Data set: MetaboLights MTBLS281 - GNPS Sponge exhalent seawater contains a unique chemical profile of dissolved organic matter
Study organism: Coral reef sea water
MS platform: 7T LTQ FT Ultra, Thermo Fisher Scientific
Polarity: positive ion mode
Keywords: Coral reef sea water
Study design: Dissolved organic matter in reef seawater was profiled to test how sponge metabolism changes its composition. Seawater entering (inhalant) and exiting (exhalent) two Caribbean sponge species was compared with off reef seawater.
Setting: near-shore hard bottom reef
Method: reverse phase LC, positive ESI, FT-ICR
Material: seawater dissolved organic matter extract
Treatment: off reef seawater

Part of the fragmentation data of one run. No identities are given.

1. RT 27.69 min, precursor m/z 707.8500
# S (over 50%)
689.2599
# M (15 to 50%)
690.3526 663.5112 373.0859 647.3431 672.4705 561.0876 587.3711
# W (up to 15%)
407.3654 661.3546 547.8996 601.2701 357.4000 384.4188 591.1735 358.3128 557.7258 633.2153 547.2946 607.2458 326.9869 580.3578 332.2163 645.3423 426.2444 338.2112 317.1028 665.4255

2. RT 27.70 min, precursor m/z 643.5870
# S (over 50%)
625.2847
# M (15 to 50%)
626.2045 599.2192 452.9641 607.3275 600.2955
# W (up to 15%)
539.3549 615.4152 584.2172 456.4533 608.3409 548.3442 544.4662 455.8894 518.1008 331.2967 574.1404 459.2022 454.8119 372.8937 517.0861 488.2939 503.3631 571.1072 515.4713 585.2101 583.3239 563.2156

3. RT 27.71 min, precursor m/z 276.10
# S (over 50%)
258.1434
# M (15 to 50%)
257.1956 230.1654 232.1151 248.0730 216.0414 259.0586 234.1788
# W (up to 15%)
217.0821 231.1522 240.1911 204.1424 218.2534 202.2369 190.1025 261.2126 176.1794 220.1799 232.9534 206.1758 244.1311 189.1107 186.0909 188.1625 203.1721 245.0905 200.0411 187.1972

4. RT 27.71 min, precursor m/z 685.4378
# S (over 50%)
667.2516
# M (15 to 50%)
639.1920 649.1980 341.2069 654.0871 627.3029 353.2599 658.1176 641.2681
# W (up to 15%)
354.4021 623.1160 557.2954 640.0868 490.8618 601.4777 595.3735 663.1739 664.7393 525.3457 649.8168 624.3615 421.1214 640.7480 496.1302 338.2893 666.4521 403.3112 450.3909

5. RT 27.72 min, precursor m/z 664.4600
# S (over 50%)
608.2830 607.3151
# M (15 to 50%)
552.1926 551.2840
# W (up to 15%)
646.1299 646.6471 647.3273 545.4898 628.8345 582.8334 619.4238 618.1978 623.0535 604.4060 505.2271

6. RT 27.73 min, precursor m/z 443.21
# S (over 50%)
425.1780 363.3061 424.2207
# M (15 to 50%)
399.1531 142.8304 426.2007 323.2713 397.1992 383.1421 398.2268 407.0274 396.2627
# W (up to 15%)
412.0658 401.2043 382.1927 315.2082 385.1015 331.2387 400.0544 380.3113 345.2444 369.3010 381.1881 319.2374 416.1074 330.3109 384.2560 415.4027

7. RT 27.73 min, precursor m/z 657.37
# S (over 50%)
639.2802
# M (15 to 50%)
613.2662 638.5056 529.3270 640.3643 404.1534 614.4064 611.3768 612.2750 621.4366
# W (up to 15%)
497.5544 625.3661 595.2272 573.8972 526.5164 455.9781 600.5054 310.1537 391.0389 545.3810 629.0381 468.4168 413.1430 378.1129 419.1079 400.1668 446.3856 570.4202

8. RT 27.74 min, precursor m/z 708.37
# S (over 50%)
663.3286
# M (15 to 50%)
690.3198 689.4678
# W (up to 15%)
607.2994 428.8002 364.0999 478.3508 437.1639 672.6339 551.4448 664.4929 592.4547 403.4449 358.1692 580.9532 648.2362 401.2186 639.6757 598.1921 507.3746 612.8812 626.1260 441.4259 474.6815 480.1299 589.9313 691.3604 401.9717

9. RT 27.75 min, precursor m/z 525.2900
# S (over 50%)
507.1613
# M (15 to 50%)
508.2060 481.1775 482.2440 506.2178 463.1729 479.1827 497.3665
# W (up to 15%)
489.4022 480.4210 397.0130 445.2190 437.1595 451.0964 515.9936 357.3362 453.1772 466.1978 398.9743 494.3924 353.3005 350.1527 358.9669 452.2796 493.2440 381.0320 388.9450 438.1876

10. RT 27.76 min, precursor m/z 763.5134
# S (over 50%)
745.2605 744.5676
# M (15 to 50%)
481.2310 746.3536 719.9355 719.2663 704.0621 636.0425 347.9957 443.1218 718.4261 375.2933 607.3538 617.6030 588.3199 578.5211 445.4841 549.2909 422.0777 430.3116 727.1349 557.0950 412.3217 627.1340 457.7102 601.5485 349.1620 595.0218

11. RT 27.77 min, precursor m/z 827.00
# S (over 50%)
809.2534 808.3383 662.9315 783.2408
# M (15 to 50%)
443.4936 699.4027 539.1332 706.2805 407.3000 451.8692 444.2623 798.3326 608.4497 782.3703 766.2535 329.1080 532.8157 552.9177 766.9343 450.2540 762.7091 739.3450 790.9708 495.0579 517.1594 619.5384 754.6283 476.5537

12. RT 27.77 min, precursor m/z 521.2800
# S (over 50%)
421.0467
# M (15 to 50%)
341.2608 503.1744
# W (up to 15%)
477.1681 504.2258 441.3006 475.2633 476.2830

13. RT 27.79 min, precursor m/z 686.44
# S (over 50%)
668.2877 669.3754
# M (15 to 50%)
639.4193 346.9875 626.3912 642.2657 650.4401 545.1462 598.2764 643.3026 667.3912 659.1178 668.8171 614.3021 576.4166 574.5108 527.3091 616.8553 615.5714
# W (up to 15%)
595.3445 462.3380 529.5093 662.4279 651.3366 376.4209 631.2296 649.5511 612.5020

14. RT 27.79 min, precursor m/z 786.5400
# S (over 50%)
663.1321
# M (15 to 50%)
768.2548 741.3941 768.9764 362.2822 744.4471 630.3530 625.4294 354.2914 417.3466
# W (up to 15%)
765.8903 742.2267 739.9149 682.7292 658.7120 660.2936 368.4552 452.0633 650.2957 378.1321 458.2122 743.2221 443.0555 659.2358 490.3958 450.0547 636.5165 474.2643

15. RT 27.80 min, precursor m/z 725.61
# S (over 50%)
431.1336
# M (15 to 50%)
579.4089 688.9846 449.1038 681.1694 560.5269 657.5572 683.1230 653.0022 557.2103 403.2789 680.4824 682.2968
# W (up to 15%)
708.1483 324.2173 678.9595 707.3800 395.3121 501.1616 666.5298 689.8405 267.0908 549.2511 445.4000 535.0651 708.6900 422.4215 342.0792

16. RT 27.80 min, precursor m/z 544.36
# S (over 50%)
527.1264 526.2196 498.4132 501.3925
# M (15 to 50%)
516.3226 525.4171 421.1862 499.4221 517.2961 417.3219 483.3269 444.2320 472.2983 484.2282 418.8279 471.4054 442.8153 515.4029 482.3539 500.2028
# W (up to 15%)
364.1813 497.2948 530.0913 514.4827 341.3221 370.1512 385.2658 448.3965

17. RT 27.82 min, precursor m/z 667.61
# S (over 50%)
649.3653 650.3903
# M (15 to 50%)
648.6573 502.3754 624.3145 623.3926 622.0176 631.5533 323.3054 445.2527 421.4293 625.8459 486.2596 639.2816 375.1078 539.4101 389.1102 531.2876 640.4727 599.1265 626.5046
# W (up to 15%)
442.9686 611.0892 473.2987 582.3962 527.3668 609.3192 429.0874

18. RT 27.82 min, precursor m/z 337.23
# S (over 50%)
319.1254
# M (15 to 50%)
320.1261 309.1348 292.0016 291.2136
# W (up to 15%)
294.0312 278.1456 296.1325 310.0554 305.2264 295.1487 293.0517 277.1187 275.1437 253.2324 265.1236 301.1056 322.2439 274.0918 281.1600 256.1671 264.0901 276.2327 251.0998 235.1590 239.1686 268.0611 306.1461

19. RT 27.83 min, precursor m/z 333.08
# S (over 50%)
315.1862
# M (15 to 50%)
314.2887 287.0948 305.1142 289.1360 288.1514 316.1288 273.9904 286.2611
# W (up to 15%)
297.0318 304.1465 273.0217 259.2280 272.0883 271.0709 290.1241 291.0749 219.2345 231.1354 235.0493 301.2998 234.0926 262.2423

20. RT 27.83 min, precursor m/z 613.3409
# S (over 50%)
613.3375
# W (up to 15%)
595.3954 569.3057 596.2708 567.3417 485.4409 594.7726 570.2733 544.8362 553.2084 554.0153 586.2979 540.0624 523.2146 568.3831 552.1014 583.2327 594.2723 437.2875 467.4055 577.4160 571.3381 504.5002 489.0178 333.1913 424.1521 513.3265 307.1185

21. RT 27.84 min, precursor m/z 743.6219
# S (over 50%)
725.2531 725.7972 663.1627
# M (15 to 50%)
683.5918 615.0831 699.3436 685.3589 445.0672 442.9462 726.5138 611.1941 727.4749 733.9686 327.2850 715.6521 390.1298 448.8709 411.4389 719.8032 682.9586 657.5142 583.2815 674.0741 588.3042 379.2067 682.0645 707.8233 613.5065

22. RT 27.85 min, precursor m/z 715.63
# S (over 50%)
697.2618
# M (15 to 50%)
587.2983 657.4717 671.3810 595.4880 656.0364 443.2092 462.2357 621.1929 669.4033 645.5413 688.5253 493.5619 456.4115 653.1335 655.2960 415.9898 475.9861 303.2109
# W (up to 15%)
539.3197 258.1883 325.1649 388.1920 437.4551 685.2559 445.0187 426.9846 421.2191

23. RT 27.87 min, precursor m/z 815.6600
# S (over 50%)
757.4321
# M (15 to 50%)
773.3530 711.1107 625.3101 797.3083 539.3616 557.2222 443.3562 729.2255 471.1890 481.4158
# W (up to 15%)
367.2030 687.4443 775.4004 655.3262 787.0890 643.0201 645.1564 779.4162 453.2592 439.2212 474.3665 669.1912 560.4697 798.2108 771.0092 725.3675 627.4706

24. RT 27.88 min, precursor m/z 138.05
# S (over 50%)
95.8847 109.9890 121.0211 111.1296
# M (15 to 50%)
117.0107
# W (up to 15%)
71.9087 130.0333 81.9273 69.9469 122.9906 84.9942 70.9489

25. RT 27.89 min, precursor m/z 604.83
# S (over 50%)
587.2839 586.3536
# M (15 to 50%)
560.2882 544.2235 561.1288 569.1735
# W (up to 15%)
444.4013 543.1071 571.7180 524.3327 349.2607 443.1804 568.4625 323.1872 575.3419 577.3357 548.1759 547.2158 498.3958 536.9691 521.2490 429.2723 517.3294 558.1847 477.1028 492.5153 494.5226 445.2239

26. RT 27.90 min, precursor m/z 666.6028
# S (over 50%)
648.4445
# M (15 to 50%)
539.3851 649.3323 609.3298 623.2811 602.3762 520.1220 607.3763 610.3495 528.4208 639.3811 605.1309 625.4134 620.2788
# W (up to 15%)
553.4554 525.3605 493.3798 494.1826 490.1171 622.0014 613.4716 606.1421 631.4077 344.2914 551.4338 444.0256 595.2328 411.3068

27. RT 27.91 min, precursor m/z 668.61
# S (over 50%)
651.3365 541.1460 650.2688 625.4183 623.1310
# M (15 to 50%)
611.4278 610.4195 509.4153 624.4369 328.8595 583.3883 607.4055 581.2682 409.1665 537.0919 548.3110 494.2649 623.8746 523.3231 503.4589 633.3255 282.1433 411.3425 507.9238 461.1844 613.6095 636.3580 377.2400

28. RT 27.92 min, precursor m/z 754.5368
# S (over 50%)
695.3913
# M (15 to 50%)
571.2642
# W (up to 15%)
736.4569 737.3353 627.0823 459.0131 416.1855 420.7220

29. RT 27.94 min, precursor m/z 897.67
# S (over 50%)
769.4189 879.2095
# M (15 to 50%)
617.2735 512.8340 853.6830 839.5016 837.2339 723.5492 454.0098 403.8431 376.8042 619.5776 506.5435 422.3410 641.2413 477.1423 631.3337 363.6703 587.1973 833.3376 407.1892 796.1542 285.3252 429.3372 446.1153 855.4461
# W (up to 15%)
678.9850 511.2027

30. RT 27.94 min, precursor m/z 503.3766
# S (over 50%)
485.2085 486.2537
# M (15 to 50%)
487.1718 459.2756 475.4119
# W (up to 15%)
457.1403 315.1389 376.2705 476.2525 460.1891 458.1829 430.2973 471.0102 443.9694 349.1735 192.9855 481.0892 415.3140 417.1942 371.0987 445.2323 375.3409 441.4342 462.2678 385.3797 341.2474 401.3190 372.0322

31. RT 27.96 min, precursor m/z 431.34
# S (over 50%)
413.2556
# M (15 to 50%)
414.2087 387.1984
# W (up to 15%)
388.2426 372.2278 385.2674 389.3322 386.1290 373.0120 396.3775 403.2330 395.2922 371.1825 404.2706 362.7339 402.4006 137.1026 412.6649 333.1649 369.1334

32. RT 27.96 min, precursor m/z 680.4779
# S (over 50%)
662.1199 663.3895 423.2872 636.2441
# M (15 to 50%)
637.3460 491.2953 564.4357 505.4110 553.3715 371.1003 596.3324 621.9896 372.2336 368.0287 621.1357 381.9868 651.4078 618.4081 535.1743 534.3568 670.9880 523.3782 578.1967 635.2025 647.7484 619.3983 591.3652 291.2088

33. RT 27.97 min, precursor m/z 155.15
# S (over 50%)
72.9206 113.8530
# W (up to 15%)
137.0549 127.0721 111.9462 112.9082 138.0134

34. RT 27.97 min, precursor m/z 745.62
# S (over 50%)
727.0974 701.3772
# M (15 to 50%)
727.9124 617.2404 677.1528 728.4606 702.2637 717.1848 699.2613 469.1096 709.4688 445.1792 405.2317 389.2360
# W (up to 15%)
470.2250 413.4328 482.2706 372.1474 431.6619 538.0634 674.4180 463.0969 433.3093 655.4387 439.0829 254.1652 569.1949 587.1971

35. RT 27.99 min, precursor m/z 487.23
# S (over 50%)
367.3494 469.1186
# M (15 to 50%)
407.2475 368.3141 468.3529 443.1699
# W (up to 15%)
441.1010 459.3238 442.1974 470.1773 428.1518 455.2032 445.3254 408.2067 450.8534 427.1469 444.3057 429.2630 414.3141 426.3351 458.3661 451.4212 457.2660 440.2733 471.3110 399.0667 424.7522 385.1115

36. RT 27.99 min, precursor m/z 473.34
# S (over 50%)
413.2726 431.2844 455.2092
# M (15 to 50%)
456.1606 473.3343 429.1713
# W (up to 15%)
454.2078 430.3958 427.3824 437.2594 415.2815 411.3028 428.2805 441.4715 444.2251 457.3686 271.2433 404.9842 442.2432 401.1930 358.3184 393.1995 445.2650 359.2730 345.2620 332.2722

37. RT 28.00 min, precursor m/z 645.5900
# S (over 50%)
627.1705 627.9699
# M (15 to 50%)
628.4871 601.5232 599.1669 609.1871 602.3334 585.3153 338.9542 499.1308 604.1158 356.3655 603.1284 600.1440 573.1237 583.4869
# W (up to 15%)
458.9611 369.0134 461.1160 351.2351 527.4401 363.1032 517.2481 404.1179 488.3474 305.3455 349.9268 255.1610

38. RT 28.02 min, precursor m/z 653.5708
# S (over 50%)
635.2026
# M (15 to 50%)
636.2313 525.3392 383.3106 333.3318 389.1821
# W (up to 15%)
609.3545 526.3471 625.3228 618.0194 611.3824 617.1579 595.5593 215.1341 607.3248 515.3070 541.4041 310.1510 422.2304 201.1418 491.4885 502.6851 346.3160 407.0280 401.2171 520.9158 355.4039 577.9862

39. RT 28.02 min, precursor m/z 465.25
# S (over 50%)
385.3524
# M (15 to 50%)
447.2115 446.3748
# W (up to 15%)
421.1726 448.2222 437.1768 419.1158 420.2948 407.1804 429.2516 424.0774 408.1177 438.2554 403.3210 405.0930 406.1776 422.1879 436.3175 404.0934

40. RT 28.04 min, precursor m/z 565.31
# S (over 50%)
385.2879 465.0525
# W (up to 15%)
547.2320 522.3101 548.2413 521.3756 546.2614

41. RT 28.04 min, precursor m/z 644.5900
# S (over 50%)
627.3021 626.2739
# M (15 to 50%)
601.1763 517.3884 609.2363 600.2601 598.2321 572.3994 235.1388 576.2593 498.2105 269.1069
# W (up to 15%)
563.4683 530.2707 432.2995 543.5419 577.2458 425.2196 465.0139 457.2872 565.2139 616.6467 385.3542 557.3074 629.1022 345.1363 617.4671 484.0369

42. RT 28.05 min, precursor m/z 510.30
# S (over 50%)
465.0626
# M (15 to 50%)
385.3201 492.2567 493.2366
# W (up to 15%)
466.2574 467.2757 451.1943 491.2549 482.3993 483.1861 449.0223 448.2924

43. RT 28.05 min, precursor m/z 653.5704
# S (over 50%)
636.3398
# M (15 to 50%)
637.3184 383.0217 215.1795 401.3718 526.1127 527.1285 610.0117
# W (up to 15%)
555.8143 596.9152 608.3658 580.7999 508.2312 369.2244 465.3836 367.3221 494.2928 511.4304 626.4280 525.5306 349.2832 348.4001 489.3083 323.1911 613.3959 389.4432 341.3372 583.4535

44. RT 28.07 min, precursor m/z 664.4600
# S (over 50%)
608.2446
# M (15 to 50%)
607.2406 552.2719 551.2737
# W (up to 15%)
646.2487 496.1924

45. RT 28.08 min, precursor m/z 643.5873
# S (over 50%)
625.5723 624.9487
# M (15 to 50%)
607.1985 599.2888 626.4693 543.0650 539.3034 575.3233 453.3264 463.1607 465.0644 385.2433 355.2235 569.4252 584.2342 523.4427 386.0708 581.3083
# W (up to 15%)
351.1954 392.4000 515.0647 597.1277 401.4635 336.0496 500.4375 364.2669 526.3866 410.0597

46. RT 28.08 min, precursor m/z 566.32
# S (over 50%)
465.0214 385.2576 465.9747 386.2466
# M (15 to 50%)
548.2633
# W (up to 15%)
547.2141 549.1880 523.2521 521.4479 538.3893 522.2784

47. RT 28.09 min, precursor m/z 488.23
# S (over 50%)
367.2976
# M (15 to 50%)
407.2946 368.2791
# W (up to 15%)
408.3067 470.2688 469.2411 471.2119

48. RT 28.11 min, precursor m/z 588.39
# S (over 50%)
385.4066 570.3328 465.0350
# M (15 to 50%)
408.2888 462.9784 571.2184 542.9019 542.1593 487.8856 545.2349 561.1551
# W (up to 15%)
569.3557 386.2674 544.4005 527.2811 529.2344 528.4008 503.3347 552.0826 560.3272 412.4841 508.5377 541.3071 469.3748 461.0735 476.3167 507.1195 479.0798

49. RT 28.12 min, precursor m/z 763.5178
# S (over 50%)
719.3454 745.3021
# M (15 to 50%)
717.1356 635.6237 727.2692 658.3388 704.3237 565.6962 487.3199 399.3244 387.1973 719.8980 415.3414 525.3407 599.3491 744.5653 469.1505 266.1233 613.3096
# W (up to 15%)
527.2012 432.5056 385.3248 603.2488 421.1461 647.4167 662.3320 425.2885 337.0574

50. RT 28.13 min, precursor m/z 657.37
# S (over 50%)
639.3342 529.2662 638.4483
# M (15 to 50%)
613.3583 614.3980 627.4470 487.4507 485.1030
# W (up to 15%)
417.4476 386.3982 612.2584 640.2692 577.7146 597.4222 530.5646 621.0687 595.4397 380.4089 509.3335 371.2723 600.2456 464.8495 532.4008 368.9887 621.6276 629.9832 355.1378 511.5668

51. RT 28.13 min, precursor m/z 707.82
# S (over 50%)
689.2991 690.2836 587.5002
# M (15 to 50%)
649.4425 663.2728 661.3939 328.1827 316.3162 443.1784 565.3289 635.3195 664.3762 386.1449 517.3522 647.3288 511.2021 588.5810 392.2454 393.4438 381.2940 409.2202
# W (up to 15%)
302.2251 580.5810 488.0175 631.3030 332.2853 665.4005 507.4613
